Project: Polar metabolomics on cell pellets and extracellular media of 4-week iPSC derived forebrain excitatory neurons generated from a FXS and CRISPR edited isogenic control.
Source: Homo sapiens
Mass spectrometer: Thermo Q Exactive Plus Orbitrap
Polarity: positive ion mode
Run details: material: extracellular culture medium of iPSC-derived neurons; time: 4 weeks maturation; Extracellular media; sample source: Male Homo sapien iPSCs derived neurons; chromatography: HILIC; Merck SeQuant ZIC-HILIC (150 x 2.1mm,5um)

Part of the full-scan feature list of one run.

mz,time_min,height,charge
112.087,2.65,8.7e5,-
821.178,2.65,8.3e5,1
338.146,2.76,1.4e7,1
74.097,2.76,4.6e6,-
178.123,2.76,2.2e6,-
130.159,2.79,2.1e6,-
73.077,2.79,1.3e6,1
175.087,2.86,1.6e6,1
83.061,2.88,8.7e5,-
206.139,2.93,2.6e6,1
111.092,2.93,1.2e6,-
73.077,2.93,1.2e6,-
224.114,2.96,9.6e7,1
116.071,2.96,2.1e6,-
113.108,2.96,1.9e6,-
225.111,2.96,1.9e6,1
154.072,2.98,1.1e7,1
126.078,3.00,1.0e6,-
73.077,3.07,1.3e6,-
118.087,3.07,8.3e5,-
208.154,3.10,1.2e6,1
167.093,3.12,9.9e5,-
355.063,3.15,2.9e6,1
186.113,3.17,5.4e6,1
202.180,3.17,5.0e6,1
72.081,3.17,1.1e6,-
196.119,3.17,8.4e5,1
79.022,3.19,5.4e6,-
123.056,3.22,7.3e7,1
172.097,3.24,2.2e6,-
167.093,3.26,7.9e6,1
114.092,3.26,1.1e6,-
74.097,3.29,4.6e6,-
88.076,3.29,4.3e6,-
130.159,3.29,2.1e6,-
88.076,3.53,5.1e6,-
171.149,3.53,4.0e6,-
470.144,3.53,2.0e6,-
100.113,3.53,1.4e6,-
246.170,3.55,1.9e6,1
111.092,3.55,1.5e6,1
83.061,3.55,1.3e6,-
122.072,3.55,9.5e5,-
72.081,3.62,1.4e6,-
121.040,3.65,9.4e5,1
74.097,3.67,6.1e6,-
97.076,3.67,2.3e6,-
73.077,3.67,2.3e6,1
98.072,3.67,2.0e6,-
111.092,3.67,1.5e6,-
112.087,3.67,1.2e6,-
170.081,3.70,1.2e8,1
152.071,3.70,1.6e7,1
131.118,3.70,1.6e6,1
110.072,3.70,1.2e6,-
124.087,3.70,9.9e5,1
144.982,3.72,2.9e6,-
116.071,3.72,1.9e6,-
128.954,3.72,1.9e6,-
154.990,3.72,1.7e6,-
146.980,3.72,1.2e6,-
470.143,3.72,9.2e5,-
134.060,3.77,2.8e6,-
226.119,3.79,3.4e6,1
130.159,3.79,1.7e6,-
168.066,3.81,4.1e6,1
150.055,3.81,3.6e6,1
113.071,3.81,9.2e5,1
74.097,3.93,4.2e6,-
232.154,3.98,5.2e6,-
150.113,4.01,1.2e6,1
100.113,4.03,8.9e5,-
74.097,4.13,4.4e6,-
116.071,4.32,2.0e6,-
100.113,4.32,8.9e5,-
113.108,4.34,2.3e6,-
130.159,4.34,1.5e6,-
305.124,4.39,5.0e6,1
88.076,4.39,4.0e6,-
90.092,4.42,9.0e5,-
136.062,4.44,1.9e6,-
220.118,4.46,8.8e6,1
74.097,4.46,4.9e6,-
111.092,4.46,1.4e6,-
114.067,4.49,2.0e6,-
130.159,4.49,1.8e6,-
100.113,4.49,8.6e5,-
245.095,4.51,9.4e5,1
88.076,4.56,4.0e6,-
72.081,4.61,1.6e6,-
100.113,4.61,1.0e6,-
114.067,4.63,4.7e6,-
103.055,4.63,9.3e5,-
237.091,4.66,1.2e6,-
218.139,4.68,6.6e6,1
116.071,4.70,2.2e6,-
74.097,4.73,4.4e6,-
212.095,4.75,1.7e7,1
144.081,4.75,1.6e7,-
120.076,4.75,3.2e6,-
